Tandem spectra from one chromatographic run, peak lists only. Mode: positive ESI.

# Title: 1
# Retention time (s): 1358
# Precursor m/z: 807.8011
No.	Peak m/z	relative abundance [%]
1	653.580	100
2	373.301	82
3	527.447	70
4	733.698	66
5	357.324	63
6	211.105	37
7	654.717	34
8	509.437	31
9	734.607	30
10	339.341	26
11	358.378	22
12	789.654	22
13	337.396	20
14	435.406	17
15	374.410	16
16	790.722	11
17	528.502	10
18	340.327	8
19	355.259	7
20	197.212	7
21	169.065	6
22	183.189	5
23	635.504	4
24	510.403	4
25	436.372	4
26	173.044	3
27	491.495	3
28	453.314	3
29	246.999	2
30	212.233	2
//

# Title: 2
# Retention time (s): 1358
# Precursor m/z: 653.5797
No.	Peak m/z	relative abundance [%]
1	373.302	100
2	374.456	11
3	197.096	4
4	155.164	3
5	636.908	2
//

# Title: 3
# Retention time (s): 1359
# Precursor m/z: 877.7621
No.	Peak m/z	relative abundance [%]
1	723.606	100
2	527.594	98
3	803.733	69
4	597.549	69
5	373.239	60
6	579.527	43
7	357.427	33
8	427.357	23
9	859.991	23
10	211.052	21
11	598.512	19
12	443.395	19
13	407.396	14
14	528.489	14
15	509.503	14
16	505.343	13
17	453.259	13
18	387.762	13
19	724.546	12
20	804.801	12
21	247.217	9
22	859.297	8
23	355.207	7
24	435.420	7
25	595.559	5
26	359.789	4
27	341.074	4
28	801.342	4
29	857.819	3
30	238.110	3
31	309.334	3
32	861.141	3
33	525.635	3
34	408.730	3
35	428.472	3
36	367.183	3
//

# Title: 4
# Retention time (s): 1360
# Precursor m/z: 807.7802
No.	Peak m/z	relative abundance [%]
1	653.671	100
2	733.702	66
3	373.296	64
4	527.487	59
5	654.735	30
6	211.238	29
7	339.363	29
8	509.412	25
9	734.767	21
10	789.628	19
11	435.506	16
12	528.635	13
13	374.336	13
14	356.810	11
15	790.741	9
16	355.388	8
17	453.539	8
18	340.341	7
19	197.016	6
20	510.404	6
21	182.965	5
22	173.148	5
23	635.763	4
24	338.720	4
25	454.510	4
26	169.102	4
27	491.372	4
28	213.103	3
29	299.272	2
//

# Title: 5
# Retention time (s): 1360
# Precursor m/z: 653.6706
No.	Peak m/z	relative abundance [%]
1	373.370	100
2	374.228	15
3	357.400	12
4	225.234	3
5	355.360	3
6	141.186	3
//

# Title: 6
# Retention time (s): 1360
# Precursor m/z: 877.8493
No.	Peak m/z	relative abundance [%]
1	723.650	100
2	373.382	80
3	803.703	69
4	527.401	67
5	597.555	46
6	724.617	40
7	357.297	35
8	804.694	33
9	211.101	27
10	427.658	25
11	339.397	23
12	859.831	20
13	579.425	19
14	528.406	18
15	598.605	18
16	374.455	14
17	337.393	12
18	505.575	11
19	509.433	9
20	860.830	9
21	355.092	8
22	435.454	7
23	443.229	7
24	426.968	6
25	225.142	5
26	428.515	5
27	580.687	5
28	356.109	4
29	409.366	4
30	705.555	4
31	281.191	4
32	197.115	4
33	453.397	3
34	561.627	3
35	706.846	3
36	510.616	3
//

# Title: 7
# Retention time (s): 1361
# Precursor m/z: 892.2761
No.	Peak m/z	relative abundance [%]
1	597.450	100
2	527.486	29
3	247.181	13
4	524.812	8
5	872.616	6
6	873.556	5
7	598.419	4
8	549.475	3
//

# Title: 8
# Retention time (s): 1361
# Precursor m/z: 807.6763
No.	Peak m/z	relative abundance [%]
1	653.543	100
2	733.722	78
3	373.344	72
4	357.364	70
5	527.473	69
6	435.389	27
7	509.608	26
8	211.112	26
9	789.703	26
10	654.485	26
11	355.318	20
12	734.596	18
13	338.996	15
14	374.425	11
15	635.311	9
16	183.136	9
17	528.543	7
18	452.932	5
19	369.684	5
20	197.124	5
21	213.199	4
22	301.315	4
23	790.794	4
24	228.943	4
25	180.107	3
26	277.147	3
27	180.970	3
28	169.207	3
29	281.160	3
//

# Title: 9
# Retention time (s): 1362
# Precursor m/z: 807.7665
No.	Peak m/z	relative abundance [%]
1	653.602	100
2	373.331	65
3	527.447	64
4	733.635	61
5	357.341	51
6	654.645	31
7	339.245	28
8	211.230	26
9	509.440	25
10	734.719	25
11	435.506	20
12	789.708	20
13	374.401	18
14	528.535	14
15	355.354	12
16	790.771	10
17	510.448	7
18	169.128	5
19	340.393	5
20	173.041	4
21	635.966	3
22	635.184	2
23	229.076	2
//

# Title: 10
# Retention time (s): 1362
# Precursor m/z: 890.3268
No.	Peak m/z	relative abundance [%]
1	597.564	100
2	527.514	39
3	247.129	17
4	871.787	8
5	663.638	8
6	528.520	8
7	870.799	7
8	872.732	7
9	873.828	6
10	840.849	6
11	524.960	6
12	839.942	6
13	592.670	4
14	888.679	4
15	855.759	4
16	887.859	4
17	598.497	4
18	524.019	3
19	869.542	3
20	857.657	2
21	837.601	2
22	622.718	2
23	290.752	2
24	535.319	2
//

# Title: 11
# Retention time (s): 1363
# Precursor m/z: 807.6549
No.	Peak m/z	relative abundance [%]
1	653.598	100
2	527.448	70
3	373.420	52
4	733.624	52
5	789.655	24
6	211.133	24
7	339.380	24
8	509.557	21
9	435.323	13
10	453.370	10
11	197.085	7
12	372.716	5
13	173.071	3
14	168.977	2
15	297.211	2
//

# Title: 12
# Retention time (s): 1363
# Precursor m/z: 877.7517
No.	Peak m/z	relative abundance [%]
1	803.709	100
2	723.635	96
3	373.295	95
4	527.502	82
5	597.359	56
6	804.829	46
7	427.454	41
8	724.577	38
9	211.077	29
10	357.432	27
11	859.654	22
12	339.400	22
13	579.557	18
14	598.578	17
15	374.385	17
16	509.430	16
17	860.799	11
18	528.469	10
19	428.458	10
20	505.405	10
21	435.530	9
22	443.428	8
23	340.286	8
24	355.418	8
25	197.124	7
26	705.834	6
27	356.760	6
28	338.700	5
29	580.679	5
30	225.167	5
31	803.055	5
32	722.892	5
33	706.832	4
34	408.933	4
35	354.811	4
36	453.279	4
//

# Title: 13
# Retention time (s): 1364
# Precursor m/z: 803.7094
No.	Peak m/z	relative abundance [%]
1	453.427	100
2	523.365	68
3	339.195	25
4	428.673	15
5	746.802	14
6	705.872	13
7	183.199	13
8	505.779	12
9	506.380	10
10	524.316	8
11	183.807	6
12	239.294	3
//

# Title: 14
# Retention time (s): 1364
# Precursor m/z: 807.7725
No.	Peak m/z	relative abundance [%]
1	653.606	100
2	373.291	76
3	357.313	61
4	527.446	59
5	733.665	58
6	339.208	29
7	654.677	28
8	509.424	27
9	211.113	24
10	734.610	21
11	337.419	19
12	789.684	18
13	528.446	15
14	435.457	13
15	374.341	11
16	358.387	9
17	340.336	7
18	453.525	6
19	790.792	6
20	510.482	5
21	355.280	5
22	183.001	5
23	173.103	4
24	225.206	4
25	491.465	4
26	212.186	2
27	319.361	2
//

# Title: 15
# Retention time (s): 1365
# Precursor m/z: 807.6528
No.	Peak m/z	relative abundance [%]
1	653.595	100
2	373.267	80
3	527.490	70
4	733.647	67
5	339.298	30
6	509.491	29
7	789.725	24
8	211.136	24
9	435.510	13
10	453.452	12
11	182.984	7
12	225.282	5
13	173.141	5
14	197.118	4
15	635.602	4
16	229.177	3
17	491.480	2
//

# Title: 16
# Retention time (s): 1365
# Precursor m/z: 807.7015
No.	Peak m/z	relative abundance [%]
1	653.574	100
2	733.693	95
3	373.280	71
4	527.531	61
5	509.368	47
6	211.168	38
7	654.725	36
8	339.308	34
9	734.810	22
10	789.645	19
11	374.401	14
12	196.977	13
13	355.108	13
14	453.327	11
15	528.484	10
16	790.715	8
17	183.213	6
18	356.214	6
19	173.109	6
20	510.379	5
21	229.130	4
22	491.554	4
23	635.380	4
24	280.743	3
25	222.845	3
26	227.272	3
27	636.773	3
28	168.829	3
29	297.221	2
30	165.197	2
31	253.220	2
//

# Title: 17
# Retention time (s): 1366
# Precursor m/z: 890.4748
No.	Peak m/z	relative abundance [%]
1	597.438	100
2	247.181	52
3	527.492	33
4	524.734	21
5	873.109	7
6	871.161	5
7	623.089	4
8	523.281	4
9	663.640	3
10	592.478	3
11	873.797	3
12	598.502	3
13	869.758	3
14	812.736	2
15	525.805	2
16	517.261	2
//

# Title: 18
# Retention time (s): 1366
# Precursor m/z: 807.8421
No.	Peak m/z	relative abundance [%]
1	653.563	100
2	373.270	77
3	733.747	74
4	527.489	63
5	357.341	60
6	654.664	36
7	211.082	31
8	339.324	31
9	509.467	27
10	734.793	21
11	789.676	20
12	435.429	16
13	374.235	14
14	528.540	12
15	355.409	8
16	197.208	8
17	790.733	8
18	510.459	6
19	453.402	6
20	183.186	5
21	635.258	4
22	213.187	4
23	280.929	3
24	169.106	3
25	436.462	2
26	173.218	2
27	454.416	2
28	235.118	2
29	636.174	2
//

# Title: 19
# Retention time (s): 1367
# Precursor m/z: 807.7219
No.	Peak m/z	relative abundance [%]
1	653.561	100
2	357.418	96
3	527.516	87
4	733.617	78
5	373.356	68
6	339.258	48
7	509.513	35
8	211.187	33
9	789.609	20
10	355.346	17
11	734.724	13
12	654.604	12
13	635.721	9
14	435.406	9
15	528.647	8
16	197.036	8
17	510.623	7
18	183.194	6
19	225.072	5
20	299.259	5
21	181.124	5
22	491.298	4
23	229.141	4
24	169.047	4
25	374.354	4
26	790.869	3
27	453.193	3
28	356.158	2
29	281.114	2
//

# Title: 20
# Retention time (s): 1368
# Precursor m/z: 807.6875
No.	Peak m/z	relative abundance [%]
1	653.587	100
2	373.413	68
3	733.678	49
4	527.540	47
5	357.420	37
6	789.768	32
7	211.132	25
8	339.269	24
9	509.507	22
10	635.575	10
11	355.367	8
12	435.430	7
13	453.297	6
14	281.125	5
15	491.601	3
16	173.017	3
17	225.284	3
18	213.019	2
19	169.192	2
//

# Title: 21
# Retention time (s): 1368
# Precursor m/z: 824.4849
No.	Peak m/z	relative abundance [%]
1	805.768	100
2	551.613	92
3	807.741	63
4	549.774	46
5	552.640	36
6	457.550	31
7	822.928	29
8	523.613	27
9	804.963	24
10	661.806	19
11	802.658	18
12	367.390	17
13	515.624	17
14	668.915	16
15	651.644	13
16	569.420	13
17	175.023	12
18	781.381	10
19	765.779	9
20	673.976	9
21	527.428	9
22	340.306	8
23	788.413	8
24	565.516	8
25	322.367	7
26	821.687	6
27	561.365	6
28	537.632	6
29	787.259	6
30	522.903	6
31	751.905	6
32	471.554	5
33	311.193	5
34	806.472	5
35	524.719	5
36	289.248	5
//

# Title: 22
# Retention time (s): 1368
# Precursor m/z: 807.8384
No.	Peak m/z	relative abundance [%]
1	653.599	100
2	357.297	63
3	373.310	63
4	527.435	53
5	733.648	53
6	211.153	32
7	509.337	31
8	339.285	30
9	654.563	30
10	734.710	28
11	789.739	18
12	435.361	16
13	528.511	12
14	374.435	11
15	197.230	7
16	510.393	7
17	790.658	6
18	453.404	6
19	355.169	5
20	491.484	4
21	225.250	4
22	173.056	4
23	169.133	3
24	635.332	3
25	281.001	2
//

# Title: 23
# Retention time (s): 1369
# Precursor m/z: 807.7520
No.	Peak m/z	relative abundance [%]
1	653.504	100
2	373.315	76
3	733.688	64
4	527.426	57
5	357.212	54
6	789.779	29
7	509.458	27
8	210.977	22
9	339.380	18
10	435.359	16
11	734.618	14
12	355.287	13
13	635.501	11
14	358.284	8
15	654.637	7
16	225.144	7
17	319.375	6
18	528.517	6
19	196.978	5
20	453.429	5
21	169.139	5
22	491.527	5
23	790.849	5
24	374.313	5
25	510.545	5
26	281.322	5
27	338.269	4
//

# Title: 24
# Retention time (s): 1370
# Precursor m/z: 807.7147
No.	Peak m/z	relative abundance [%]
1	653.573	100
2	733.808	84
3	373.268	65
4	527.537	61
5	357.428	56
6	789.616	28
7	211.086	24
8	509.562	19
9	435.475	18
10	355.392	11
11	183.113	7
12	733.086	6
13	453.359	5
14	173.108	5
15	635.775	4
16	634.971	4
17	299.216	3
18	169.090	3
19	223.268	2
//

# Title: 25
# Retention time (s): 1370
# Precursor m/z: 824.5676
No.	Peak m/z	relative abundance [%]
1	551.671	100
2	807.433	57
3	806.393	47
4	552.771	45
5	565.600	43
6	782.372	41
7	798.387	39
8	668.743	35
9	804.605	35
10	582.425	34
11	549.039	31
12	578.326	26
13	497.525	24
14	563.567	21
15	418.349	20
16	599.325	20
17	813.853	19
18	523.657	19
19	539.596	19
20	265.160	16
21	524.739	16
22	423.348	15
23	662.814	14
24	805.357	13
25	537.828	12
26	778.006	12
27	729.794	11
28	283.235	11
29	789.428	11
30	327.714	10
31	564.732	9
32	787.602	8
33	631.078	8
34	762.791	8
35	764.735	8
36	643.860	7
//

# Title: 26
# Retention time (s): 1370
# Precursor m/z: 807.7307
No.	Peak m/z	relative abundance [%]
1	653.551	100
2	373.350	74
3	527.506	71
4	733.684	70
5	357.345	55
6	339.337	38
7	654.595	35
8	211.193	30
9	509.461	27
10	734.700	26
11	789.685	21
12	528.490	17
13	374.442	13
14	358.395	13
15	453.463	10
16	790.732	9
17	355.335	8
18	510.577	7
19	340.307	7
20	183.130	5
21	173.133	4
22	436.440	4
23	169.172	3
24	229.157	3
25	492.543	3
26	636.489	3
27	635.453	3
28	213.225	2
//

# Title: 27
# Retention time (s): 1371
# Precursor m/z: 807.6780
No.	Peak m/z	relative abundance [%]
1	653.529	100
2	373.396	57
3	733.672	55
4	527.486	49
5	509.541	24
6	211.123	20
7	339.351	20
8	789.704	20
9	435.361	13
10	355.393	7
11	299.365	5
12	635.525	4
13	169.199	4
14	654.251	4
15	453.465	3
16	182.993	3
17	173.029	3
//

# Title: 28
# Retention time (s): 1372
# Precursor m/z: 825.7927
No.	Peak m/z	relative abundance [%]
1	807.733	100
2	551.729	26
3	806.574	19
4	808.607	15
5	523.529	13
6	815.724	9
7	781.750	9
8	565.131	8
9	560.984	7
10	550.950	7
11	823.789	7
12	750.587	6
13	634.741	5
14	395.477	5
15	787.900	5
16	578.557	5
17	813.522	5
18	538.709	4
19	535.489	3
20	287.095	3
21	765.827	3
22	484.490	2
23	653.311	2
24	789.842	2
25	472.408	2
26	552.605	2
27	187.842	2
28	747.521	2
//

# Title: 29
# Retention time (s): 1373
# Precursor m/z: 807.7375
No.	Peak m/z	relative abundance [%]
1	653.566	100
2	373.290	83
3	357.376	77
4	527.475	69
5	733.690	69
6	654.739	38
7	734.836	33
8	339.397	29
9	509.375	28
10	211.202	28
11	789.651	27
12	374.329	21
13	435.507	16
14	358.424	14
15	528.593	13
16	197.181	10
17	790.739	9
18	510.474	9
19	453.480	7
20	183.094	6
21	319.377	6
22	340.338	6
23	355.378	6
24	169.069	5
25	173.117	4
26	635.400	4
27	491.353	4
28	247.088	2
//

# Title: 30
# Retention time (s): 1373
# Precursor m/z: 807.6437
No.	Peak m/z	relative abundance [%]
1	653.583	100
2	373.418	67
3	733.748	65
4	527.575	62
5	357.316	59
6	339.312	27
7	211.126	24
8	509.445	19
9	789.723	17
10	435.471	15
11	733.093	7
12	197.180	5
13	453.420	5
14	491.512	5
15	635.027	4
16	167.030	3
17	173.155	2
18	185.032	2
19	635.769	2
//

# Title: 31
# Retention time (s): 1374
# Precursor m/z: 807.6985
No.	Peak m/z	relative abundance [%]
1	653.502	100
2	373.370	79
3	527.387	53
4	733.701	51
5	357.313	50
6	734.656	28
7	339.214	24
8	509.440	24
9	789.626	21
10	211.154	21
11	654.582	17
12	337.349	13
13	528.470	9
14	790.896	8
15	358.405	8
16	453.476	7
17	435.440	6
18	225.169	6
19	193.222	6
20	183.117	6
21	733.077	5
22	510.459	4
23	340.366	4
24	173.112	4
25	337.955	3
26	212.118	3
27	277.216	2
28	209.221	2
29	369.766	2
//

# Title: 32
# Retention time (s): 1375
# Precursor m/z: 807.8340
No.	Peak m/z	relative abundance [%]
1	653.427	100
2	373.346	74
3	527.420	68
4	733.672	63
5	357.266	58
6	654.506	35
7	339.419	31
8	509.397	29
9	211.178	28
10	734.569	26
11	337.397	22
12	789.743	18
13	528.432	17
14	435.403	14
15	358.380	13
16	790.706	11
17	453.285	7
18	197.215	6
19	510.478	6
20	173.090	6
21	338.366	5
22	355.691	4
23	319.342	3
24	225.233	3
25	354.978	3
26	209.237	2
27	181.176	2
28	635.664	2
29	281.276	2
//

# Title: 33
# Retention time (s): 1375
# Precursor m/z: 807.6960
No.	Peak m/z	relative abundance [%]
1	653.569	100
2	527.436	66
3	373.448	64
4	357.340	56
5	733.658	54
6	339.374	23
7	210.996	22
8	509.410	22
9	789.826	16
10	435.436	10
11	197.166	5
12	453.514	5
13	319.321	4
14	491.507	3
15	355.419	3
16	225.287	3
17	173.079	2
//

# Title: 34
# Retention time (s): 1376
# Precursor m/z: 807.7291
No.	Peak m/z	relative abundance [%]
1	653.585	100
2	733.704	96
3	373.239	86
4	527.447	73
5	357.329	60
6	509.407	39
7	654.640	38
8	211.083	38
9	339.247	34
10	789.707	22
11	734.759	21
12	435.503	19
13	337.386	18
14	358.366	15
15	528.347	13
16	374.365	12
17	790.661	9
18	355.204	8
19	510.455	7
20	635.208	6
21	173.100	6
22	281.030	5
23	491.496	3
24	453.514	3
25	181.193	2
26	301.250	2
27	212.084	2
//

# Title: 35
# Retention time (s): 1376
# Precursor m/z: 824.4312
No.	Peak m/z	relative abundance [%]
1	551.665	100
2	805.878	73
3	747.747	49
4	807.861	44
5	804.956	41
6	552.784	33
7	660.797	28
8	686.520	26
9	674.713	26
10	753.863	25
11	626.430	24
12	782.268	22
13	719.695	21
14	465.936	19
15	522.154	19
16	537.657	19
17	279.219	17
18	662.426	17
19	668.235	16
20	822.653	16
21	667.425	16
22	623.715	15
23	550.774	14
24	302.351	14
25	289.172	14
26	173.013	13
27	757.103	13
28	613.518	12
29	806.877	11
30	535.773	11
31	565.519	10
32	177.154	9
33	523.274	8
34	787.705	8
35	669.773	7
36	463.401	7
//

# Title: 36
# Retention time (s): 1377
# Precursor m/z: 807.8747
No.	Peak m/z	relative abundance [%]
1	653.550	100
2	373.293	87
3	357.318	82
4	733.636	71
5	527.459	66
6	654.656	58
7	339.327	36
8	509.455	35
9	734.581	34
10	211.016	33
11	789.643	23
12	435.403	18
13	528.444	16
14	374.362	14
15	790.764	12
16	453.407	11
17	355.413	9
18	197.202	8
19	510.456	8
20	183.194	6
21	635.508	6
22	173.114	4
23	491.426	4
24	281.305	3
25	338.666	3
26	225.188	3
27	436.412	3
28	213.060	3
29	193.161	2
30	181.115	2
31	212.081	2
//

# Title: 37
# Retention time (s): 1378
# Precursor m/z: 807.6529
No.	Peak m/z	relative abundance [%]
1	653.536	100
2	373.378	59
3	357.298	55
4	527.452	51
5	733.536	40
6	789.676	28
7	509.397	25
8	211.048	25
9	734.580	18
10	654.533	18
11	435.478	14
12	355.375	8
13	635.457	6
14	492.325	6
15	338.418	5
16	283.174	4
17	790.587	4
18	528.447	4
19	510.512	4
20	169.058	4
21	374.444	4
22	173.162	3
23	319.384	3
24	358.322	3
25	196.902	3
26	491.519	3
27	254.902	2
//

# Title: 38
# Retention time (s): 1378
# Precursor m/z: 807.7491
No.	Peak m/z	relative abundance [%]
1	653.518	100
2	733.676	82
3	373.333	62
4	527.445	56
5	509.514	36
6	339.392	29
7	211.108	27
8	789.511	24
9	183.119	14
10	435.444	11
11	355.418	8
12	179.137	6
13	453.418	5
14	491.367	5
15	225.052	4
16	196.910	3
//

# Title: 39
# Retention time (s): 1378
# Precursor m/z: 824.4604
No.	Peak m/z	relative abundance [%]
1	551.618	100
2	805.445	95
3	523.551	51
4	822.733	49
5	407.688	41
6	782.881	38
7	341.336	34
8	301.309	22
9	515.531	22
10	553.838	20
11	529.466	20
12	581.098	20
13	591.783	19
14	425.457	16
15	455.997	16
16	435.397	15
17	660.766	14
18	537.540	13
19	722.471	13
20	667.281	12
21	587.570	11
22	231.241	11
23	524.623	11
24	807.894	10
25	578.678	9
26	610.797	9
27	531.581	9
28	747.752	9
29	282.243	8
30	686.443	7
31	539.258	7
32	349.364	7
33	437.209	7
34	403.152	7
35	548.768	6
36	807.079	5
//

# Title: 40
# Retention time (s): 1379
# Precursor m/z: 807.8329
No.	Peak m/z	relative abundance [%]
1	653.539	100
2	373.246	76
3	527.412	75
4	357.432	72
5	733.646	60
6	654.591	45
7	211.113	35
8	789.595	30
9	734.778	30
10	509.535	27
11	374.293	21
12	528.539	15
13	183.119	12
14	435.370	12
15	355.282	8
16	453.295	8
17	510.536	8
18	790.567	6
19	225.240	6
20	173.198	5
21	169.080	4
22	340.418	4
23	635.727	4
24	491.546	3
25	454.252	2
//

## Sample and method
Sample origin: Natrarchaeobius chitinivorans
MS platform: LTQ XL
Material: archaeal biomass lipid extract
Setting: hypersaline lake isolate
Dataset: Lipidome of archaea From Hypersaline Lakes2
Tags: amylolytic natronoarchaea, sulfur-respiring haloarchaea, hypersaline lakes, lipids, archaea
